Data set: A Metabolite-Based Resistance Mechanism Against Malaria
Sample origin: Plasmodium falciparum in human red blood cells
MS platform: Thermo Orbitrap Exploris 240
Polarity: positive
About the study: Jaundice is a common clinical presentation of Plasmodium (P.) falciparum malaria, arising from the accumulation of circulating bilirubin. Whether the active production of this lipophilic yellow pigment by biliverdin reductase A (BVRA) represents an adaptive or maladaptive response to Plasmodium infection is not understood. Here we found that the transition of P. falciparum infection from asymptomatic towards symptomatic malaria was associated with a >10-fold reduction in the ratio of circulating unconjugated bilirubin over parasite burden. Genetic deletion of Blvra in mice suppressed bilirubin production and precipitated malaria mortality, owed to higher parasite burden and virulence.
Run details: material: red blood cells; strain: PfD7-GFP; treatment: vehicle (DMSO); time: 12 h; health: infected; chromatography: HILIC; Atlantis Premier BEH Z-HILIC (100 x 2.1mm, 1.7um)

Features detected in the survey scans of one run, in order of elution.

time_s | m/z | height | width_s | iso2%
565 | 210.1961 | 7.3e4 | 60 | -
566 | 182.1648 | 1.4e5 | 62 | -
566 | 167.0125 | 7.0e4 | 49 | -
567 | 116.1068 | 6.6e4 | 60 | -
568 | 115.1227 | 3.1e5 | 28 | -
569 | 184.1804 | 1.6e5 | 13 | -
569 | 186.9806 | 1.1e5 | 58 | -
570 | 240.1802 | 8.6e4 | 52 | -
571 | 157.1332 | 6.6e4 | 59 | -
572 | 247.1081 | 1.1e5 | 5 | -
572 | 351.0566 | 9.2e4 | 5 | -
572 | 284.2062 | 8.9e4 | 53 | -
573 | 299.0431 | 4.4e5 | 6 | -
573 | 74.0970 | 1.7e5 | 5 | -
573 | 327.1292 | 1.6e5 | 10 | -
573 | 543.1494 | 1.1e5 | 5 | -
574 | 537.1415 | 2.5e5 | 4 | -
574 | 171.1489 | 2.5e5 | 213 | -
574 | 185.9830 | 2.3e5 | 62 | -
574 | 302.1138 | 1.9e5 | 18 | -
574 | 781.2472 | 1.3e5 | 4 | -
574 | 552.0969 | 1.3e5 | 5 | -
574 | 263.0919 | 1.2e5 | 4 | -
574 | 148.0424 | 1.0e5 | 4 | -
574 | 298.1538 | 7.9e4 | 4 | -
574 | 69.0446 | 7.5e4 | 62 | -
575 | 759.2656 | 5.3e5 | 5 | -
575 | 748.2745 | 2.7e5 | 5 | -
575 | 629.2253 | 2.3e5 | 4 | -
575 | 285.1385 | 1.9e5 | 9 | -
575 | 775.2398 | 1.4e5 | 5 | -
575 | 262.0865 | 1.3e5 | 6 | -
575 | 151.0962 | 1.0e5 | 38 | -
575 | 239.0865 | 1.0e5 | 4 | -
575 | 360.0042 | 7.6e4 | 5 | -
575 | 360.1792 | 7.1e4 | 3 | -
576 | 172.0667 | 3.4e5 | 8 | -
576 | 88.0754 | 2.1e5 | 10 | -
576 | 295.0248 | 1.3e5 | 7 | -
576 | 333.0435 | 6.5e4 | 5 | -
577 | 618.2346 | 4.2e5 | 6 | -
577 | 81.9209 | 3.4e5 | 7 | -
577 | 856.8354 | 2.8e5 | 5 | -
577 | 521.2406 | 2.1e5 | 16 | -
577 | 522.2617 | 1.4e5 | 4 | -
577 | 296.0227 | 6.6e4 | 6 | -
578 | 864.3193 | 4.4e5 | 5 | -
578 | 114.0659 | 4.1e5 | 105 | -
578 | 759.3391 | 1.8e5 | 11 | -
578 | 872.3056 | 1.6e5 | 7 | -
578 | 726.2887 | 1.6e5 | 11 | -
579 | 139.1187 | 1.0e5 | 17 | -
580 | 773.2174 | 5.5e5 | 13 | 20
580 | 239.1228 | 3.8e5 | 9 | -
580 | 528.1199 | 1.7e5 | 11 | -
580 | 619.2331 | 1.6e5 | 8 | -
581 | 285.1665 | 5.0e5 | 18 | -
581 | 99.0909 | 3.9e5 | 8 | -
581 | 265.1017 | 3.9e5 | 10 | -
581 | 410.1648 | 3.0e5 | 12 | -
581 | 119.3016 | 2.9e5 | 7 | -
581 | 242.0980 | 2.3e5 | 10 | -
581 | 735.7780 | 1.9e5 | 10 | -
582 | 503.2001 | 3.8e5 | 7 | -
582 | 312.1946 | 3.7e5 | 6 | -
582 | 760.3593 | 3.3e5 | 13 | -
582 | 152.0364 | 2.5e5 | 8 | -
582 | 81.9765 | 1.7e5 | 11 | -
582 | 237.0900 | 1.5e5 | 10 | -
582 | 60.0274 | 1.4e5 | 10 | -
583 | 116.0703 | 2.7e5 | 44 | -
583 | 286.1590 | 2.0e5 | 18 | -
583 | 543.1124 | 1.5e5 | 13 | -
584 | 99.0897 | 2.1e5 | 11 | -
584 | 481.1948 | 2.0e5 | 11 | -
585 | 846.8418 | 2.4e5 | 10 | -
585 | 199.1801 | 2.1e5 | 378 | -
585 | 79.5899 | 1.6e5 | 8 | -
585 | 166.0859 | 1.2e5 | 72 | -
585 | 539.1168 | 3.7e5 | 13 | -
585 | 735.2768 | 2.3e5 | 11 | -
585 | 856.8334 | 1.5e5 | 4 | -
586 | 258.1093 | 3.8e5 | 8 | -
586 | 541.1137 | 2.1e5 | 14 | -
586 | 247.1282 | 1.9e5 | 5 | -
586 | 536.1207 | 1.2e5 | 4 | -
587 | 756.2592 | 2.4e5 | 16 | -
587 | 618.7354 | 2.0e5 | 5 | -
587 | 64.0156 | 1.9e5 | 7 | -
587 | 83.0601 | 1.9e5 | 64 | -
587 | 194.1170 | 1.7e5 | 3 | -
587 | 296.0228 | 7.5e4 | 4 | -
587 | 336.0515 | 6.4e4 | 4 | -
588 | 759.2655 | 4.7e5 | 4 | -
588 | 521.1672 | 3.2e5 | 5 | -
588 | 88.0754 | 2.4e5 | 16 | -
588 | 537.1414 | 1.8e5 | 4 | -
588 | 501.1914 | 1.8e5 | 8 | -
588 | 552.0968 | 1.3e5 | 4 | -
588 | 360.0039 | 8.2e4 | 4 | -
588 | 261.1303 | 6.4e4 | 19 | -
589 | 283.0692 | 5.5e5 | 6 | -
589 | 299.0430 | 3.2e5 | 6 | -
589 | 184.9851 | 2.4e5 | 13 | -
589 | 76.0391 | 2.2e5 | 7 | -
589 | 131.1176 | 1.8e5 | 156 | -
589 | 543.1496 | 9.9e4 | 3 | -
589 | 217.1042 | 8.9e4 | 45 | -
589 | 298.1537 | 8.9e4 | 4 | -
589 | 132.0764 | 7.6e4 | 4 | -
589 | 274.0917 | 7.2e4 | 10 | -
590 | 64.0156 | 2.6e5 | 9 | -
590 | 115.1227 | 2.5e5 | 5 | -
590 | 162.1121 | 6.8e4 | 19 | -
590 | 422.1051 | 6.3e4 | 7 | -
591 | 154.1335 | 1.7e5 | 6 | -
591 | 406.1312 | 1.2e5 | 7 | -
592 | 113.1070 | 3.9e5 | 10 | -
593 | 194.1171 | 3.1e5 | 20 | -
593 | 279.6856 | 1.4e5 | 13 | -
593 | 368.2190 | 8.1e4 | 8 | -
594 | 76.0391 | 3.1e5 | 7 | -
594 | 129.1020 | 1.5e5 | 51 | -
595 | 118.0860 | 4.2e5 | 7 | -
595 | 247.1082 | 3.3e5 | 15 | -
595 | 203.2226 | 3.3e5 | 37 | -
597 | 115.1227 | 2.7e5 | 7 | -
598 | 527.1413 | 1.1e5 | 11 | -
598 | 375.0649 | 8.0e4 | 12 | -
598 | 472.2392 | 7.1e4 | 9 | -
599 | 385.1744 | 3.5e5 | 10 | -
599 | 64.0156 | 2.1e5 | 4 | -
599 | 514.1069 | 1.9e5 | 9 | -
599 | 371.0464 | 1.3e5 | 10 | -
599 | 293.0837 | 7.9e4 | 8 | -
599 | 496.1306 | 6.3e4 | 7 | -
600 | 151.0474 | 1.5e5 | 8 | -
601 | 84.0442 | 5.2e5 | 8 | -
601 | 225.1263 | 3.5e5 | 10 | 5
601 | 315.1269 | 3.3e5 | 7 | -
601 | 207.0138 | 3.1e5 | 13 | -
601 | 359.0907 | 2.3e5 | 12 | -
601 | 492.1251 | 2.0e5 | 8 | -
601 | 337.1088 | 2.0e5 | 8 | -
601 | 101.0707 | 1.8e5 | 10 | -
601 | 477.1606 | 1.7e5 | 7 | -
601 | 152.0314 | 1.5e5 | 8 | -
601 | 331.0918 | 1.4e5 | 10 | -
601 | 250.0948 | 1.3e5 | 11 | -
601 | 252.1437 | 1.3e5 | 12 | -
601 | 372.0441 | 1.1e5 | 10 | -
601 | 495.1334 | 1.1e5 | 7 | -
601 | 505.1595 | 1.0e5 | 9 | -
601 | 682.1576 | 9.4e4 | 9 | -
601 | 234.1208 | 9.3e4 | 12 | -
601 | 349.0645 | 9.1e4 | 10 | -
601 | 350.0623 | 8.7e4 | 10 | -
601 | 167.0214 | 8.7e4 | 8 | -
601 | 293.1450 | 6.9e4 | 7 | -
601 | 373.0417 | 6.7e4 | 9 | -
601 | 521.1239 | 6.1e4 | 9 | -
602 | 346.0563 | 1.6e5 | 10 | -
602 | 499.1426 | 8.5e4 | 9 | -
603 | 245.9929 | 1.4e5 | 13 | -
604 | 113.1071 | 3.4e5 | 12 | -
607 | 184.9852 | 2.1e5 | 22 | -
609 | 115.1227 | 2.5e5 | 7 | -
611 | 194.1171 | 2.8e5 | 4 | -
611 | 118.0860 | 3.8e5 | 18 | -
611 | 192.9982 | 2.5e5 | 11 | -
612 | 106.0496 | 5.0e5 | 4 | -
612 | 146.1649 | 4.9e5 | 26 | -
612 | 331.0595 | 1.7e5 | 9 | -
612 | 485.0945 | 7.0e4 | 7 | -
613 | 87.0551 | 3.2e5 | 8 | -
613 | 303.0606 | 1.4e5 | 7 | -
613 | 343.0152 | 8.6e4 | 8 | -
613 | 347.0334 | 7.7e4 | 8 | -
613 | 321.0333 | 7.7e4 | 7 | -
613 | 325.0425 | 7.7e4 | 9 | -
613 | 435.1140 | 6.2e4 | 7 | -
614 | 72.0806 | 2.2e5 | 57 | -
614 | 155.0424 | 1.9e5 | 6 | -
614 | 318.0251 | 1.8e5 | 7 | -
614 | 171.0163 | 1.4e5 | 6 | -
614 | 284.1060 | 1.2e5 | 7 | -
614 | 472.0603 | 1.0e5 | 7 | -
614 | 434.1267 | 8.9e4 | 7 | -
614 | 322.0312 | 8.0e4 | 7 | -
614 | 104.1068 | 7.9e4 | 10 | -
614 | 344.0130 | 6.2e4 | 8 | -
615 | 225.1264 | 2.9e5 | 8 | -
615 | 115.1227 | 2.6e5 | 45 | -
615 | 60.0442 | 1.4e5 | 23 | -
615 | 700.8605 | 8.0e4 | 14 | -
615 | 88.0391 | 7.9e4 | 9 | -
616 | 247.1083 | 2.7e5 | 10 | -
616 | 110.0567 | 9.8e4 | 7 | -
616 | 291.0143 | 7.9e4 | 8 | -
616 | 252.1438 | 7.0e4 | 10 | -
